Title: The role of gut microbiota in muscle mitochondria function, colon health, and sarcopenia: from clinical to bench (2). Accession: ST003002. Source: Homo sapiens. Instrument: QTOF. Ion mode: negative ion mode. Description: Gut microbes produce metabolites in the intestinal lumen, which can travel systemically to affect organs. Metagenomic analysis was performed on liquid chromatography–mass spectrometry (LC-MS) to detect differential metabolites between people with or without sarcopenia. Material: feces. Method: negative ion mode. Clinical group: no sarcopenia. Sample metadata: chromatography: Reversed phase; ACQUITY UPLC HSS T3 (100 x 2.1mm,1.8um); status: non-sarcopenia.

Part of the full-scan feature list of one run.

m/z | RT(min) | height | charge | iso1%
479.336 | 9.15 | 4.0e2 | - | -
201.906 | 9.15 | 5.1e2 | - | -
371.258 | 9.16 | 6.0e2 | - | -
548.321 | 9.16 | 4.8e2 | - | -
612.893 | 9.19 | 2.5e2 | - | -
241.793 | 9.20 | 2.8e2 | - | -
163.076 | 9.21 | 5.9e2 | - | -
119.947 | 9.21 | 2.5e2 | - | -
355.203 | 9.22 | 6.0e2 | - | -
269.212 | 9.22 | 3.2e2 | - | -
382.222 | 9.23 | 8.9e2 | - | -
466.292 | 9.25 | 5.1e2 | - | -
297.152 | 9.25 | 2.8e2 | - | -
471.346 | 9.25 | 4.4e2 | - | -
515.206 | 9.25 | 3.8e2 | - | -
460.267 | 9.26 | 1.3e3 | 1 | 34
313.237 | 9.26 | 1.3e3 | - | -
435.310 | 9.26 | 9.3e2 | 1 | 30
103.977 | 9.26 | 7.5e2 | - | -
536.130 | 9.26 | 4.0e2 | - | -
298.246 | 9.26 | 3.3e2 | - | -
560.192 | 9.27 | 1.5e3 | 1 | 32
773.567 | 9.27 | 1.2e3 | 1 | 46
445.167 | 9.27 | 8.4e2 | - | -
473.219 | 9.27 | 5.7e2 | - | -
538.127 | 9.27 | 3.1e2 | - | -
97.931 | 9.28 | 9.1e2 | - | -
557.200 | 9.28 | 4.7e2 | - | -
500.913 | 9.28 | 2.7e2 | - | -
549.287 | 9.29 | 1.1e3 | 1 | 36
457.292 | 9.29 | 7.7e2 | - | -
433.248 | 9.29 | 6.3e2 | - | -
462.297 | 9.29 | 5.0e2 | - | -
82.954 | 9.29 | 3.8e2 | - | -
353.245 | 9.30 | 7.6e2 | - | -
380.264 | 9.30 | 4.7e2 | - | -
153.868 | 9.30 | 9.7e2 | - | -
471.277 | 9.30 | 6.4e2 | - | -
421.164 | 9.32 | 8.1e2 | - | -
101.925 | 9.32 | 4.6e2 | - | -
285.243 | 9.33 | 4.4e2 | - | -
247.170 | 9.34 | 4.2e2 | - | -
571.334 | 9.35 | 9.8e2 | - | -
544.315 | 9.35 | 4.1e2 | - | -
626.274 | 9.35 | 5.0e2 | - | -
471.346 | 9.36 | 9.4e2 | - | -
568.359 | 9.36 | 7.5e2 | - | -
271.227 | 9.37 | 1.0e3 | - | -
269.211 | 9.37 | 5.0e2 | - | -
507.367 | 9.38 | 3.7e2 | - | -
119.947 | 9.38 | 3.2e2 | - | -
201.802 | 9.39 | 2.8e2 | - | -
373.273 | 9.41 | 6.4e2 | - | -
245.895 | 9.43 | 5.4e2 | - | -
786.839 | 9.43 | 2.5e2 | - | -
154.944 | 9.44 | 3.6e2 | - | -
255.791 | 9.44 | 3.1e2 | - | -
612.893 | 9.44 | 3.1e2 | - | -
479.335 | 9.45 | 4.9e2 | - | -
194.989 | 9.45 | 2.8e2 | - | -
243.195 | 9.46 | 3.5e2 | - | -
160.936 | 9.46 | 3.3e2 | - | -
201.025 | 9.46 | 3.0e2 | - | -
101.002 | 9.47 | 6.4e2 | - | -
59.015 | 9.47 | 5.5e2 | - | -
507.312 | 9.47 | 5.4e2 | - | -
164.837 | 9.47 | 3.5e2 | - | -
201.906 | 9.50 | 5.9e2 | - | -
500.913 | 9.50 | 3.2e2 | - | -
211.170 | 9.53 | 1.0e3 | - | -
493.307 | 9.53 | 6.4e2 | - | -
517.351 | 9.53 | 5.9e2 | - | -
520.325 | 9.53 | 4.3e2 | - | -
213.186 | 9.55 | 1.2e3 | - | -
457.330 | 9.59 | 1.3e3 | 1 | 34
119.947 | 9.59 | 3.3e2 | - | -
426.249 | 9.60 | 4.7e2 | - | -
455.315 | 9.61 | 1.3e3 | 1 | 33
311.168 | 9.62 | 2.9e2 | - | -
538.326 | 9.64 | 6.7e2 | - | -
227.201 | 9.65 | 4.7e2 | - | -
255.791 | 9.66 | 3.4e2 | - | -
295.264 | 9.66 | 3.0e2 | - | -
236.815 | 9.69 | 4.0e2 | - | -
299.258 | 9.70 | 6.7e2 | - | -
554.308 | 9.71 | 6.2e2 | - | -
405.260 | 9.72 | 5.9e2 | - | -
567.260 | 9.72 | 3.8e2 | - | -
939.669 | 9.73 | 5.0e2 | - | -
245.895 | 9.73 | 3.1e2 | - | -
463.181 | 9.74 | 8.0e2 | 1 | 42
867.608 | 9.74 | 6.5e2 | - | -
199.850 | 9.74 | 6.5e2 | - | -
442.189 | 9.74 | 6.3e2 | - | -
162.914 | 9.74 | 5.5e2 | - | -
342.264 | 9.74 | 4.4e2 | - | -
507.367 | 9.74 | 2.9e2 | - | -
536.311 | 9.74 | 5.6e2 | - | -
461.268 | 9.74 | 4.4e2 | - | -
82.954 | 9.74 | 3.8e2 | - | -
214.859 | 9.74 | 3.3e2 | - | -
575.139 | 9.75 | 6.6e2 | - | -
403.279 | 9.75 | 6.1e2 | - | -
433.247 | 9.76 | 5.6e2 | - | -
113.926 | 9.76 | 3.5e2 | - | -
515.206 | 9.77 | 5.6e2 | - | -
479.336 | 9.77 | 4.1e2 | - | -
612.893 | 9.78 | 3.3e2 | - | -
457.291 | 9.79 | 3.8e2 | - | -
453.300 | 9.79 | 2.7e2 | - | -
387.229 | 9.79 | 7.3e2 | - | -
281.247 | 9.80 | 1.1e3 | - | -
59.015 | 9.80 | 4.1e2 | - | -
323.235 | 9.81 | 8.1e2 | - | -
347.279 | 9.81 | 6.8e2 | - | -
980.012 | 9.83 | 3.3e2 | - | -
357.217 | 9.84 | 7.4e2 | - | -
138.890 | 9.84 | 5.7e2 | - | -
439.176 | 9.84 | 3.3e2 | - | -
460.098 | 9.84 | 2.9e2 | - | -
399.183 | 9.84 | 1.0e3 | - | -
155.865 | 9.84 | 9.0e2 | - | -
621.505 | 9.84 | 8.7e2 | 1 | 39
435.234 | 9.84 | 4.4e2 | - | -
174.966 | 9.85 | 3.1e2 | - | -
381.261 | 9.86 | 8.1e2 | - | -
236.816 | 9.86 | 3.7e2 | - | -
462.097 | 9.86 | 3.0e2 | - | -
153.868 | 9.87 | 1.2e3 | - | -
253.794 | 9.87 | 5.8e2 | - | -
255.791 | 9.87 | 3.2e2 | - | -
82.954 | 9.88 | 3.3e2 | - | -
323.234 | 9.91 | 3.8e2 | - | -
507.366 | 9.91 | 3.0e2 | - | -
158.910 | 9.91 | 2.4e2 | - | -
433.294 | 9.92 | 6.0e2 | - | -
212.910 | 9.92 | 5.2e2 | - | -
558.176 | 9.92 | 5.0e2 | - | -
786.840 | 9.92 | 2.4e2 | - | -
458.250 | 9.93 | 9.1e2 | - | -
769.536 | 9.94 | 3.8e2 | - | -
513.190 | 9.94 | 3.0e2 | - | -
455.277 | 9.94 | 4.5e2 | - | -
249.962 | 9.94 | 3.2e2 | - | -
253.793 | 9.99 | 7.3e2 | - | -
389.268 | 9.99 | 4.8e2 | - | -
768.861 | 9.99 | 4.4e2 | - | -
243.899 | 9.99 | 3.8e2 | - | -
141.016 | 10.00 | 3.8e2 | - | -
227.201 | 10.01 | 4.9e2 | - | -
201.906 | 10.03 | 7.0e2 | - | -
59.014 | 10.03 | 3.0e2 | - | -
297.152 | 10.04 | 7.4e2 | - | -
265.147 | 10.05 | 5.6e2 | - | -
786.838 | 10.06 | 2.6e2 | - | -
333.218 | 10.09 | 1.4e3 | - | -
335.217 | 10.09 | 5.3e2 | - | -
507.367 | 10.09 | 4.0e2 | - | -
138.890 | 10.09 | 2.9e2 | - | -
379.246 | 10.10 | 4.7e2 | - | -
213.186 | 10.12 | 8.4e2 | - | -
297.153 | 10.13 | 5.9e2 | - | -
980.012 | 10.13 | 2.7e2 | - | -
174.967 | 10.15 | 2.7e2 | - | -
271.226 | 10.16 | 9.9e2 | - | -
355.203 | 10.16 | 6.0e2 | - | -
535.308 | 10.16 | 5.7e2 | - | -
319.227 | 10.17 | 9.8e2 | - | -
382.222 | 10.17 | 8.3e2 | - | -
433.219 | 10.17 | 4.2e2 | - | -
256.845 | 10.17 | 3.5e2 | - | -
249.962 | 10.18 | 3.1e2 | - | -
101.925 | 10.18 | 3.5e2 | - | -
467.315 | 10.19 | 8.4e2 | - | -
197.962 | 10.19 | 5.5e2 | - | -
786.837 | 10.19 | 2.8e2 | - | -
375.278 | 10.21 | 3.6e2 | - | -
96.959 | 10.22 | 3.8e2 | - | -
507.313 | 10.23 | 1.1e3 | 1 | 37
371.257 | 10.26 | 5.9e2 | - | -
481.297 | 10.27 | 3.8e2 | - | -
174.967 | 10.27 | 3.4e2 | - | -
217.854 | 10.27 | 3.0e2 | - | -
114.990 | 10.30 | 2.8e2 | - | -
255.791 | 10.35 | 5.6e2 | - | -
325.183 | 10.38 | 3.1e2 | - | -
59.015 | 10.38 | 1.3e3 | - | -
403.284 | 10.39 | 3.9e2 | - | -
249.963 | 10.39 | 3.2e2 | - | -
96.959 | 10.39 | 3.0e2 | - | -
217.854 | 10.39 | 2.6e2 | - | -
275.167 | 10.40 | 4.0e2 | - | -
786.837 | 10.40 | 3.3e2 | - | -
114.990 | 10.41 | 3.8e2 | - | -
337.251 | 10.42 | 6.5e2 | - | -
983.990 | 10.47 | 4.2e2 | - | -
217.853 | 10.50 | 2.6e2 | - | -
227.201 | 10.53 | 1.2e3 | - | -
101.925 | 10.54 | 4.8e2 | - | -
83.931 | 10.54 | 3.4e2 | - | -
413.290 | 10.55 | 9.0e2 | - | -
138.890 | 10.55 | 5.7e2 | - | -
307.203 | 10.57 | 6.2e2 | - | -
334.222 | 10.58 | 5.2e2 | - | -
235.820 | 10.58 | 4.4e2 | - | -
135.869 | 10.61 | 4.2e2 | - | -
159.919 | 10.62 | 4.0e2 | - | -
227.201 | 10.63 | 8.3e2 | - | -
160.938 | 10.67 | 3.0e2 | - | -
114.990 | 10.71 | 3.3e2 | - | -
599.365 | 10.72 | 7.6e2 | - | -
654.305 | 10.73 | 3.4e2 | - | -
465.303 | 10.78 | 2.4e2 | - | -
190.944 | 10.81 | 2.8e2 | - | -
253.216 | 10.82 | 6.1e2 | - | -
114.990 | 10.82 | 3.0e2 | - | -
255.790 | 10.88 | 3.5e2 | - | -
253.794 | 10.89 | 5.1e2 | - | -
155.865 | 10.90 | 3.3e2 | - | -
114.990 | 10.95 | 2.6e2 | - | -
199.850 | 10.96 | 5.3e2 | - | -
341.142 | 10.97 | 2.9e2 | - | -
236.816 | 10.99 | 8.4e2 | - | -
162.914 | 11.01 | 8.0e2 | - | -
235.820 | 11.01 | 5.7e2 | - | -
113.926 | 11.01 | 5.2e2 | - | -
161.880 | 11.02 | 4.9e2 | - | -
628.871 | 11.02 | 2.7e2 | - | -
232.825 | 11.02 | 2.5e2 | - | -
101.925 | 11.03 | 4.6e2 | - | -
178.844 | 11.04 | 5.0e2 | - | -
216.853 | 11.05 | 1.3e3 | - | -
156.944 | 11.05 | 1.1e3 | - | -
429.193 | 11.05 | 9.2e2 | - | -
529.118 | 11.05 | 8.2e2 | - | -
258.864 | 11.05 | 7.1e2 | - | -
365.245 | 11.05 | 6.2e2 | - | -
83.931 | 11.05 | 3.3e2 | - | -
84.938 | 11.06 | 6.6e2 | - | -
340.866 | 11.06 | 4.1e2 | - | -
786.838 | 11.06 | 3.1e2 | - | -
138.890 | 11.07 | 5.7e2 | - | -
248.904 | 11.07 | 3.4e2 | - | -
159.919 | 11.07 | 4.8e2 | - | -
241.217 | 11.09 | 6.0e2 | - | -
514.891 | 11.12 | 9.6e2 | - | -
299.906 | 11.14 | 2.6e2 | - | -
190.944 | 11.16 | 3.1e2 | - | -
482.301 | 11.17 | 3.3e2 | - | -
316.777 | 11.17 | 2.9e2 | - | -
481.297 | 11.19 | 1.1e3 | - | -
391.260 | 11.21 | 8.1e2 | - | -
114.990 | 11.21 | 3.8e2 | - | -
153.868 | 11.25 | 3.5e2 | - | -
160.938 | 11.25 | 2.9e2 | - | -
253.793 | 11.26 | 3.1e2 | - | -
190.944 | 11.31 | 2.6e2 | - | -
469.912 | 11.32 | 3.2e2 | - | -
146.966 | 11.33 | 3.5e2 | - | -
499.915 | 11.36 | 6.5e2 | - | -
650.865 | 11.36 | 5.4e2 | - | -
465.303 | 11.39 | 6.5e2 | - | -
174.967 | 11.39 | 4.3e2 | - | -
339.199 | 11.40 | 7.6e2 | - | -
249.963 | 11.41 | 4.6e2 | - | -
1036.991 | 11.43 | 6.5e2 | - | -
114.989 | 11.44 | 3.1e2 | - | -
153.868 | 11.45 | 3.4e2 | - | -
520.908 | 11.46 | 9.8e2 | - | -
235.820 | 11.47 | 2.8e2 | - | -
786.838 | 11.51 | 3.1e2 | - | -
199.850 | 11.51 | 2.4e2 | - | -
160.938 | 11.54 | 3.7e2 | - | -
469.911 | 11.54 | 2.7e2 | - | -
110.984 | 11.55 | 9.2e2 | - | -
159.919 | 11.55 | 4.0e2 | - | -
190.944 | 11.55 | 2.6e2 | - | -
355.156 | 11.56 | 9.8e2 | - | -
770.861 | 11.56 | 4.5e2 | - | -
97.931 | 11.56 | 3.3e2 | - | -
628.870 | 11.56 | 2.8e2 | - | -
137.892 | 11.57 | 1.2e3 | - | -
138.890 | 11.57 | 4.1e2 | - | -
612.893 | 11.57 | 4.0e2 | - | -
469.911 | 11.65 | 2.7e2 | - | -
162.914 | 11.66 | 3.5e2 | - | -
243.916 | 11.67 | 3.3e2 | - | -
364.937 | 11.69 | 7.4e2 | - | -
340.866 | 11.69 | 6.6e2 | - | -
100.926 | 11.71 | 1.1e3 | - | -
115.949 | 11.71 | 3.1e2 | - | -
216.853 | 11.71 | 1.2e3 | - | -
339.199 | 11.71 | 4.2e2 | - | -
786.838 | 11.71 | 3.8e2 | - | -
299.906 | 11.71 | 2.9e2 | - | -
379.178 | 11.72 | 1.3e3 | - | -
347.258 | 11.72 | 1.2e3 | - | -
118.928 | 11.72 | 1.1e3 | - | -
156.944 | 11.72 | 8.9e2 | - | -
84.939 | 11.72 | 6.3e2 | - | -
97.931 | 11.72 | 5.0e2 | - | -
563.100 | 11.72 | 5.0e2 | - | -
86.954 | 11.72 | 3.3e2 | - | -
101.925 | 11.72 | 3.1e2 | - | -
447.183 | 11.73 | 6.1e2 | - | -
190.944 | 11.76 | 2.4e2 | - | -
234.819 | 11.78 | 4.6e2 | - | -
363.941 | 11.80 | 9.1e2 | - | -
60.988 | 11.81 | 6.3e2 | - | -
284.931 | 11.82 | 6.7e2 | - | -
634.888 | 11.82 | 5.9e2 | - | -
529.866 | 11.83 | 6.5e2 | - | -
114.990 | 11.83 | 3.9e2 | - | -
628.870 | 11.83 | 2.7e2 | - | -
983.988 | 11.90 | 2.9e2 | - | -
160.939 | 11.91 | 2.6e2 | - | -
393.892 | 11.93 | 1.3e3 | - | -
190.944 | 11.95 | 3.5e2 | - | -
373.273 | 11.96 | 4.6e2 | - | -
269.248 | 11.97 | 1.2e3 | - | -
204.970 | 11.99 | 6.1e2 | - | -
174.966 | 11.99 | 4.4e2 | - | -
226.978 | 12.00 | 7.8e2 | - | -
500.912 | 12.00 | 4.9e2 | - | -
268.953 | 12.00 | 9.4e2 | - | -
628.871 | 12.03 | 2.5e2 | - | -
84.939 | 12.06 | 4.0e2 | - | -
339.200 | 12.06 | 3.4e2 | - | -
325.183 | 12.06 | 2.7e2 | - | -
103.977 | 12.07 | 1.3e3 | - | -
197.962 | 12.07 | 1.2e3 | - | -
201.905 | 12.07 | 1.2e3 | - | -
156.944 | 12.07 | 8.7e2 | - | -
97.931 | 12.07 | 7.9e2 | - | -
485.281 | 12.07 | 5.8e2 | - | -
79.958 | 12.07 | 5.5e2 | - | -
366.225 | 12.07 | 4.5e2 | - | -
119.947 | 12.08 | 8.3e2 | - | -
190.944 | 12.08 | 2.6e2 | - | -
198.931 | 12.09 | 5.5e2 | - | -
101.002 | 12.10 | 1.5e3 | - | -
445.253 | 12.10 | 1.3e3 | - | -
351.250 | 12.10 | 8.2e2 | - | -
527.255 | 12.10 | 7.4e2 | - | -
467.276 | 12.10 | 5.0e2 | - | -
138.019 | 12.10 | 4.7e2 | - | -
276.991 | 12.10 | 4.1e2 | - | -
493.292 | 12.10 | 1.1e3 | - | -
156.990 | 12.10 | 7.1e2 | - | -
269.248 | 12.11 | 1.4e3 | - | -
381.007 | 12.12 | 1.2e3 | - | -
365.030 | 12.12 | 1.0e3 | - | -
255.232 | 12.12 | 6.7e2 | - | -
283.261 | 12.12 | 3.7e2 | - | -
279.232 | 12.12 | 2.6e2 | - | -
441.016 | 12.14 | 1.5e3 | - | -
157.035 | 12.14 | 1.2e3 | - | -
201.957 | 12.14 | 9.0e2 | - | -
538.996 | 12.14 | 5.4e2 | - | -
696.979 | 12.14 | 5.0e2 | - | -
254.997 | 12.14 | 4.7e2 | - | -
439.236 | 12.14 | 4.0e2 | - | -
346.011 | 12.15 | 1.0e3 | - | -
599.005 | 12.15 | 7.9e2 | - | -
397.007 | 12.15 | 7.5e2 | - | -
756.993 | 12.15 | 6.6e2 | - | -
336.971 | 12.15 | 3.4e2 | - | -
674.991 | 12.15 | 1.2e3 | - | -
361.988 | 12.15 | 6.4e2 | - | -
381.957 | 12.15 | 5.5e2 | - | -
412.985 | 12.15 | 4.2e2 | - | -
618.974 | 12.15 | 3.5e2 | - | -
772.970 | 12.16 | 1.5e3 | - | -
708.940 | 12.16 | 1.4e3 | - | -
536.972 | 12.16 | 1.3e3 | - | -
848.956 | 12.16 | 1.1e3 | - | -
156.982 | 12.16 | 9.4e2 | - | -
790.943 | 12.16 | 8.2e2 | - | -
334.974 | 12.16 | 7.7e2 | - | -
694.960 | 12.16 | 7.1e2 | - | -
554.945 | 12.16 | 6.5e2 | - | -
866.928 | 12.16 | 6.3e2 | - | -
352.942 | 12.16 | 5.0e2 | - | -
930.957 | 12.16 | 4.2e2 | - | -
712.934 | 12.16 | 4.0e2 | - | -
774.969 | 12.16 | 3.8e2 | - | -
982.903 | 12.16 | 3.8e2 | - | -
354.938 | 12.16 | 3.2e2 | - | -
632.954 | 12.17 | 9.9e2 | - | -
414.929 | 12.17 | 8.1e2 | - | -
238.969 | 12.17 | 7.2e2 | - | -
710.936 | 12.17 | 6.2e2 | - | -
129.024 | 12.17 | 6.2e2 | - | -
634.951 | 12.17 | 5.2e2 | - | -
568.926 | 12.17 | 5.1e2 | - | -
396.958 | 12.17 | 4.9e2 | - | -
428.963 | 12.17 | 4.7e2 | - | -
133.968 | 12.17 | 2.8e2 | - | -
808.920 | 12.17 | 2.6e2 | - | -
174.993 | 12.18 | 8.3e2 | - | -
